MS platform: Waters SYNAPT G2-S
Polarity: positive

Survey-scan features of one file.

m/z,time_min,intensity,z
182.956,11.76,5.7e2,-
430.395,11.77,5.6e3,1
457.298,11.77,2.3e3,-
479.281,11.77,1.3e3,1
495.253,11.77,1.1e3,1
477.311,11.77,9.9e2,-
297.216,11.77,8.4e2,-
499.322,11.77,7.5e2,2
311.294,11.77,6.9e2,-
239.089,11.77,6.1e2,-
521.336,11.79,1.2e3,2
263.196,11.79,5.2e2,-
398.168,11.79,4.6e2,-
429.301,11.79,4.4e2,-
818.389,11.79,4.4e2,-
561.245,11.83,2.1e3,-
936.604,11.83,1.8e3,1
453.794,11.83,1.7e3,-
257.188,11.83,1.3e3,-
219.170,11.83,7.8e2,-
105.062,11.83,7.5e2,-
556.289,11.83,7.2e2,-
788.505,11.83,4.6e2,-
577.219,11.87,2.9e3,1
892.578,11.87,2.7e3,1
355.226,11.87,2.1e3,-
163.069,11.87,1.8e3,-
312.362,11.87,9.1e2,-
118.058,11.87,6.2e2,-
832.534,11.87,4.6e2,-
365.139,11.90,2.1e4,1
381.113,11.90,6.5e3,1
848.548,11.90,4.2e3,1
325.213,11.90,3.0e3,1
105.026,11.90,1.5e3,1
869.475,11.90,5.1e2,-
804.518,11.93,3.5e3,1
760.491,11.93,2.4e3,1
203.101,11.93,8.3e2,-
371.188,11.93,8.0e2,-
962.449,11.93,6.0e2,1
978.437,11.93,4.6e2,1
505.195,11.96,1.3e4,1
489.219,11.96,9.3e3,1
484.264,11.96,3.3e3,1
467.236,11.96,1.1e3,-
225.109,11.96,9.2e2,-
716.462,11.96,8.7e2,-
335.127,11.99,6.4e4,1
399.255,11.99,2.5e4,-
351.102,11.99,2.5e4,1
149.017,11.99,9.8e3,-
421.239,11.99,8.7e3,-
395.211,11.99,7.7e3,1
437.214,11.99,7.7e3,-
299.161,11.99,5.4e3,-
177.086,11.99,2.2e3,-
91.047,11.99,1.7e3,-
161.090,11.99,1.3e3,-
163.033,11.99,1.3e3,-
199.067,11.99,9.0e2,-
672.432,11.99,7.3e2,-
225.085,11.99,4.4e2,-
313.236,12.05,2.2e3,-
405.267,12.05,1.9e3,-
269.208,12.05,1.1e3,-
329.209,12.05,8.8e2,-
271.154,12.05,8.1e2,-
427.313,12.05,5.5e2,-
137.958,12.05,4.6e2,-
219.170,12.08,8.4e2,-
163.091,12.08,4.9e2,-
112.079,12.10,6.8e2,-
388.398,12.12,3.0e3,1
277.213,12.12,5.7e2,-
177.158,12.12,4.8e2,-
135.074,12.15,5.7e2,-
301.141,12.17,2.0e4,1
317.115,12.17,2.2e3,-
163.033,12.17,1.4e3,-
121.021,12.17,1.1e3,-
255.229,12.17,4.8e2,-
149.017,12.20,1.2e4,1
359.296,12.20,6.7e3,1
273.183,12.20,4.0e3,1
249.182,12.20,4.3e2,-
252.156,12.28,1.4e3,-
790.578,12.28,9.4e2,-
191.138,12.28,8.7e2,-
181.117,12.28,5.5e2,-
236.168,12.30,5.0e2,-
746.553,12.31,2.3e3,1
192.119,12.31,8.4e2,-
149.075,12.31,6.6e2,-
214.212,12.32,5.2e2,-
702.523,12.33,4.0e3,1
658.494,12.35,5.1e3,1
679.422,12.35,7.3e2,-
378.267,12.35,4.9e2,-
575.117,12.37,9.0e3,1
614.464,12.37,6.3e3,1
613.075,12.37,6.1e3,1
597.100,12.37,5.5e3,1
592.144,12.37,3.8e3,1
620.177,12.37,1.1e3,-
661.205,12.37,5.1e2,-
570.436,12.41,7.6e3,1
591.371,12.41,1.2e3,-
635.395,12.41,1.0e3,-
810.588,12.41,9.0e2,-
553.408,12.41,8.7e2,-
575.395,12.41,6.9e2,-
597.438,12.41,5.5e2,-
526.407,12.44,4.5e3,1
766.559,12.44,1.2e3,1
547.338,12.44,1.2e3,-
531.363,12.44,6.1e2,-
227.197,12.48,3.1e3,1
482.378,12.48,1.4e3,1
443.305,12.48,8.6e2,-
503.307,12.48,6.2e2,-
668.644,12.48,5.2e2,-
722.530,12.50,9.7e2,1
465.351,12.50,7.7e2,1
487.330,12.50,5.3e2,-
550.440,12.50,5.0e2,-
200.140,12.50,4.8e2,-
173.127,12.50,4.7e2,-
355.247,12.50,4.6e2,-
399.276,12.51,5.8e2,-
702.529,12.51,5.6e2,-
421.324,12.51,5.3e2,-
634.471,12.52,1.6e3,1
678.502,12.52,1.1e3,1
590.441,12.53,1.8e3,-
639.417,12.53,6.1e2,-
595.391,12.53,5.2e2,2
327.252,12.56,1.8e3,-
546.414,12.56,1.7e3,1
228.229,12.56,1.4e3,-
343.223,12.56,8.1e2,-
708.588,12.56,8.0e2,-
591.447,12.56,6.1e2,-
283.223,12.57,2.6e3,1
502.384,12.57,1.3e3,1
551.360,12.57,5.3e2,-
270.277,12.59,1.9e3,-
117.063,12.59,1.7e3,-
441.328,12.59,7.2e2,-
479.289,12.59,4.8e2,-
457.278,12.59,4.4e2,-
368.428,12.61,3.9e3,1
458.356,12.61,7.9e2,-
291.229,12.61,7.0e2,-
485.357,12.61,6.5e2,-
391.229,12.61,6.3e2,-
550.447,12.61,6.1e2,-
840.325,12.61,5.8e2,-
265.249,12.61,5.8e2,-
315.176,12.61,5.1e2,-
329.191,12.61,4.7e2,-
435.257,12.61,4.7e2,-
331.224,12.62,1.9e3,-
638.621,12.62,1.2e3,-
708.581,12.62,1.0e3,1
375.254,12.62,9.9e2,-
255.208,12.62,6.2e2,-
397.300,12.62,6.0e2,-
369.354,12.62,5.4e2,-
236.167,12.62,5.2e2,-
199.145,12.62,4.3e2,-
313.213,12.65,1.6e3,1
668.639,12.65,6.2e2,1
414.435,12.65,4.5e2,-
173.075,12.65,4.4e2,-
708.585,12.72,1.2e3,-
638.628,12.72,1.1e3,1
457.295,12.72,5.0e2,-
87.997,12.72,4.4e2,-
133.057,12.74,7.8e2,-
823.345,12.74,5.6e2,-
309.204,12.77,7.6e3,-
732.473,12.77,6.2e2,-
686.484,12.77,6.1e2,-
140.112,12.80,7.1e2,-
217.100,12.80,5.3e2,-
928.728,12.80,5.1e2,-
847.441,12.83,7.5e2,-
839.324,12.87,8.5e2,-
691.509,12.87,7.3e2,-
143.952,12.87,7.1e2,-
863.417,12.87,6.2e2,-
598.431,12.87,6.1e2,-
297.239,12.92,3.6e3,-
138.095,12.92,1.4e3,-
357.243,12.92,1.1e3,-
103.948,12.92,9.4e2,-
283.262,12.92,4.9e2,-
98.954,12.96,5.4e3,-
139.981,12.96,3.9e3,-
